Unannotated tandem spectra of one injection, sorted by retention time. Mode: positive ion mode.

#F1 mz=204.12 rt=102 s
59.92  15; 84.89  100; 144.02  7; 144.98  86

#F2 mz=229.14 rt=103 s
128.94  34; 146.91  29; 173.11  4; 192.98  11; 211.00  100

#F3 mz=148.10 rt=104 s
75.91  11; 85.94  5; 91.07  6; 101.95  4; 104.00  24; 116.13  5; 120.04  7; 129.85  100; 147.93  54

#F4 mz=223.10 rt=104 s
150.92  12; 177.00  100; 205.07  5; 207.13  7; 223.05  51

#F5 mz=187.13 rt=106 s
86.96  6; 87.96  43; 111.05  6; 113.03  10; 114.89  6; 116.06  26; 124.92  8; 126.96  25; 129.01  8; 130.05  21; 131.09  14; 141.06  14; 142.86  4; 143.97  5; 145.03  12; 145.88  27; 151.06  4; 155.06  23; 159.10  13; 169.00  100; 169.93  16; 187.01  14

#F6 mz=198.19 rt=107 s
68.95  8; 69.85  6; 71.12  6; 71.92  8; 80.79  12; 81.98  7; 82.97  25; 83.96  20; 85.04  5; 85.97  4; 87.12  5; 94.03  13; 95.01  8; 95.99  10; 97.02  20; 98.03  22; 100.90  6; 107.05  13; 107.97  19; 110.96  15; 112.07  12; 114.92  10; 116.90  5; 120.99  4; 122.13  7; 123.13  6; 125.18  10; 129.01  12; 136.05  5; 139.03  6; 153.30  5; 157.04  10; 157.93  100; 163.16  11; 164.10  5; 181.06  60

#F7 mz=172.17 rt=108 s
71.88  100; 88.93  17; 89.98  12; 114.16  4; 116.00  58; 122.98  12; 125.97  22; 129.98  4; 154.15  11; 155.02  8; 172.11  80

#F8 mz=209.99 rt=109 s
71.06  11; 85.84  4; 95.97  4; 97.10  24; 108.84  17; 110.12  4; 113.99  6; 123.10  6; 128.14  10; 129.99  27; 146.20  8; 147.09  13; 149.13  8; 150.06  5; 151.11  35; 152.26  7; 154.10  22; 162.65  15; 164.17  5; 165.03  18; 166.12  18; 168.06  8; 168.93  100; 172.01  5; 173.75  21; 175.07  8; 182.23  5; 191.07  30; 192.01  59; 193.08  25; 194.17  36; 210.18  50

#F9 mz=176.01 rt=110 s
58.09  10; 60.00  25; 71.73  8; 77.12  6; 93.04  7; 95.10  13; 97.03  5; 99.97  21; 106.06  17; 116.03  12; 116.97  19; 117.98  8; 120.17  10; 129.11  15; 130.03  38; 131.01  5; 133.14  14; 134.04  18; 134.91  39; 138.19  7; 139.84  9; 142.24  10; 144.05  100; 148.11  11; 157.49  42; 158.18  98; 159.00  47; 176.05  16

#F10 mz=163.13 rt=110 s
72.92  12; 88.98  11; 90.90  40; 106.95  73; 117.04  6; 120.89  100; 121.88  31; 134.97  6; 138.82  10; 145.10  25; 163.06  9

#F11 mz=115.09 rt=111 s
68.91  5; 71.93  15; 72.84  26; 73.83  82; 84.93  20; 86.93  27; 87.91  62; 96.91  100; 98.02  19; 114.98  12

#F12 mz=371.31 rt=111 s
111.00  8; 128.96  48; 147.00  39; 240.75  30; 258.94  100; 353.11  9

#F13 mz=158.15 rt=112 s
56.91  2; 57.88  10; 73.87  2; 87.86  2; 99.94  9; 101.97  51; 106.88  15; 115.95  13; 116.87  52; 122.93  7; 131.12  3; 140.01  12; 140.96  5; 158.06  100

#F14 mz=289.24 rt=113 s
102.00  17; 118.12  42; 129.17  5; 138.87  20; 144.19  34; 145.05  54; 151.08  4; 154.21  10; 171.09  14; 172.29  5; 185.15  19; 216.42  12; 217.08  49; 224.71  7; 230.23  52; 233.32  30; 241.25  31; 243.22  39; 244.88  11; 248.02  27; 255.14  22; 258.98  20; 271.16  100

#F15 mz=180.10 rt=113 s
88.07  4; 89.95  5; 96.06  1; 97.89  1; 120.19  1; 121.11  13; 123.05  1; 134.98  2; 136.91  2; 138.13  4; 139.05  4; 141.93  2; 145.00  4; 147.98  7; 152.20  4; 160.08  2; 162.02  22; 165.04  1; 180.06  100

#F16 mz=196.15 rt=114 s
67.09  4; 75.58  4; 81.14  6; 83.96  26; 89.80  5; 90.93  14; 92.98  7; 94.94  41; 96.91  4; 105.03  24; 107.12  7; 114.16  7; 119.05  11; 122.00  5; 126.00  9; 132.89  24; 134.24  8; 134.99  15; 136.17  5; 136.97  30; 138.08  27; 139.89  8; 149.16  7; 149.93  7; 151.93  17; 153.21  9; 153.94  23; 154.92  68; 161.02  53; 162.78  6; 163.87  7; 168.28  16; 172.71  10; 178.05  93; 179.02  51; 196.19  100

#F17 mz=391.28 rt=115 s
149.00  100; 150.01  95; 151.13  29; 166.91  20; 168.06  47; 169.11  11; 195.01  18; 260.37  7; 261.54  24; 262.48  19; 278.78  12; 322.45  4; 356.56  12; 375.20  14

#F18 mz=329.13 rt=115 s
111.91  9; 204.16  7; 217.03  7; 227.98  4; 233.05  34; 251.16  14; 252.22  9; 253.40  7; 261.04  25; 268.10  15; 270.25  28; 275.05  6; 281.12  10; 283.15  100; 284.20  14; 296.30  27; 311.26  40; 314.16  61; 329.07  33

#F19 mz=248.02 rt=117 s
84.93  18; 86.96  8; 103.03  6; 133.07  15; 145.04  6; 171.16  5; 189.07  29; 192.29  7; 211.84  4; 219.04  5; 229.77  15; 230.56  100; 233.27  8; 248.06  17

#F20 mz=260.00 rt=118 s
80.89  13; 103.83  6; 104.90  8; 113.04  4; 137.82  27; 146.96  7; 163.20  6; 168.25  17; 170.96  20; 178.01  20; 184.81  14; 186.19  6; 189.33  20; 193.23  19; 197.03  6; 199.25  7; 202.14  24; 203.12  5; 209.08  6; 214.27  28; 215.20  9; 218.09  8; 218.78  100; 227.05  4; 231.13  13; 241.29  7; 242.14  20; 242.92  31

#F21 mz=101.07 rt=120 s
58.91  61; 59.95  98; 70.86  4; 71.99  13; 73.00  13; 73.98  4; 82.87  100; 84.04  13

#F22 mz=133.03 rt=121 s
57.89  7; 70.89  6; 73.03  9; 73.78  7; 82.79  5; 87.03  11; 88.09  59; 88.93  15; 90.93  17; 92.10  11; 97.01  25; 97.93  19; 100.85  38; 102.81  6; 104.85  18; 115.03  100; 115.91  46

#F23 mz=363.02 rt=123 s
144.99  10; 163.04  8; 247.73  100; 250.12  5; 274.06  12; 293.37  11; 304.59  12; 317.01  17; 324.71  21; 326.13  8; 345.83  13

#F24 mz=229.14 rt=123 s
128.97  32; 140.98  5; 146.89  37; 150.98  4; 193.00  17; 211.00  100; 229.01  10

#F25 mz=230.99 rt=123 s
76.71  9; 81.20  5; 100.47  6; 126.88  4; 129.97  7; 131.04  5; 133.04  26; 135.08  22; 137.20  12; 141.99  48; 143.38  8; 153.03  10; 157.20  15; 170.95  20; 173.21  6; 175.20  7; 177.79  17; 185.20  9; 186.97  13; 188.32  44; 189.06  24; 189.76  68; 192.97  7; 194.61  92; 195.12  69; 213.15  100; 214.35  12; 215.23  12; 225.76  13; 231.04  19

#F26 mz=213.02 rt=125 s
69.92  8; 84.97  5; 87.93  27; 95.19  10; 114.78  6; 123.96  6; 126.93  4; 152.94  11; 161.09  5; 163.12  15; 166.79  23; 170.08  16; 171.22  7; 171.97  4; 177.15  35; 183.18  7; 184.09  6; 184.95  8; 194.13  21; 195.20  100; 196.11  9; 213.16  28

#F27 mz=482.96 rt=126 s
366.59  13; 367.91  100; 385.05  14; 452.12  19; 464.19  33; 464.97  35; 465.63  36

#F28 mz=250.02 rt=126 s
133.07  9; 135.08  17; 145.09  6; 160.15  4; 161.12  8; 166.04  7; 171.01  6; 192.98  24; 208.27  9; 220.41  10; 221.16  9; 227.13  4; 231.18  12; 231.74  17; 232.29  59; 232.88  100

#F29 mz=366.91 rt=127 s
251.71  6; 268.77  100; 269.71  30; 286.26  11; 325.71  5; 348.69  7; 349.58  46

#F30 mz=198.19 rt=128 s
68.98  10; 69.95  9; 71.94  11; 72.93  6; 78.87  8; 79.96  9; 80.95  8; 81.89  11; 82.94  21; 83.90  23; 85.94  7; 93.03  6; 93.97  8; 95.05  14; 95.97  17; 97.07  20; 98.03  12; 100.08  9; 101.03  6; 107.02  10; 107.94  19; 110.02  7; 110.97  26; 111.85  6; 115.02  7; 121.08  10; 122.20  18; 125.08  6; 128.04  6; 129.07  14; 148.99  7; 157.09  10; 157.96  57; 163.06  26; 181.03  100; 198.24  7

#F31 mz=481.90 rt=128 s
361.07  5; 366.39  21; 366.89  43; 382.68  4; 383.97  5; 446.42  6; 463.44  10; 464.35  100

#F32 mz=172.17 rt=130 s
71.93  100; 88.91  31; 89.94  23; 114.03  4; 115.99  58; 123.01  7; 125.84  49; 130.02  10; 154.00  16; 155.02  23; 172.11  58

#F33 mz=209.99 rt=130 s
91.12  6; 98.07  6; 104.06  5; 107.08  8; 109.06  13; 111.09  8; 126.99  12; 129.91  100; 138.04  8; 146.04  4; 150.24  21; 151.95  5; 153.15  6; 154.00  55; 164.90  15; 166.08  9; 166.86  16; 168.35  18; 168.95  98; 173.46  23; 173.98  38; 180.21  9; 182.21  13; 186.90  6; 191.08  26; 192.10  49; 193.04  36; 194.12  23; 195.27  12; 209.76  5; 210.26  34

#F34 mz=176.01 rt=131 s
116.12  18; 118.74  6; 129.93  23; 133.02  9; 134.01  12; 134.85  34; 158.03  100; 158.91  16; 160.92  9; 163.75  8; 176.31  6

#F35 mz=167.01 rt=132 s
111.02  27; 125.84  100; 140.03  4; 148.99  24; 149.98  5

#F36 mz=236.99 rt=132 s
90.79  8; 93.07  15; 103.15  20; 117.10  12; 123.84  10; 131.11  9; 134.95  8; 144.23  11; 147.16  10; 149.05  21; 151.06  11; 154.76  11; 159.09  41; 160.88  9; 167.19  9; 175.12  13; 177.09  32; 179.12  72; 180.17  100; 181.40  12; 183.12  7; 184.84  8; 186.76  17; 190.24  8; 191.19  32; 193.05  35; 194.99  28; 195.89  62; 201.21  34; 208.01  13; 209.23  8; 213.57  23; 218.21  29; 218.98  74; 219.49  23; 236.95  29

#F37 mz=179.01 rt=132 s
88.03  9; 88.99  8; 93.01  6; 96.90  7; 102.08  8; 116.99  18; 119.96  4; 123.18  5; 132.96  13; 135.06  11; 137.06  100; 137.84  17; 150.01  6; 150.82  30; 161.13  67; 162.23  5; 179.14  44

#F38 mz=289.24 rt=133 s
107.08  27; 113.36  7; 118.19  10; 124.75  5; 126.11  19; 134.17  4; 145.09  64; 156.23  19; 169.39  26; 171.19  15; 186.61  19; 187.14  8; 202.29  17; 216.27  47; 224.97  22; 229.38  8; 230.20  6; 241.29  10; 242.96  28; 245.14  7; 247.89  31; 248.90  30; 252.20  26; 253.00  100; 262.13  9; 271.00  91; 272.25  15; 289.31  26

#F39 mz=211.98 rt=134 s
93.96  6; 94.97  4; 100.28  6; 108.99  6; 110.13  7; 111.04  3; 119.92  3; 123.93  9; 126.82  6; 129.95  8; 134.07  6; 137.15  10; 139.16  5; 148.78  3; 149.89  12; 154.21  6; 155.11  8; 161.07  5; 166.25  5; 167.13  9; 167.99  15; 168.96  3; 169.96  4; 170.87  66; 173.90  11; 175.13  5; 175.91  29; 183.15  4; 184.14  10; 188.09  4; 193.09  9; 194.14  70; 195.22  8; 196.17  15; 197.17  3; 212.10  100

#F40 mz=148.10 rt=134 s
85.93  15; 88.00  9; 88.87  12; 101.93  51; 103.83  31; 115.02  9; 120.13  16; 121.00  8; 129.87  100; 131.01  5; 139.09  5; 148.03  37

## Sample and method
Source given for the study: sea water
Mass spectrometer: TSQ Vantage (Thermo Scientific)
Run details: setting: coastal bay, surface water; method: reverse phase LC, TSQ Vantage SRM, ESI; material: surface seawater
Data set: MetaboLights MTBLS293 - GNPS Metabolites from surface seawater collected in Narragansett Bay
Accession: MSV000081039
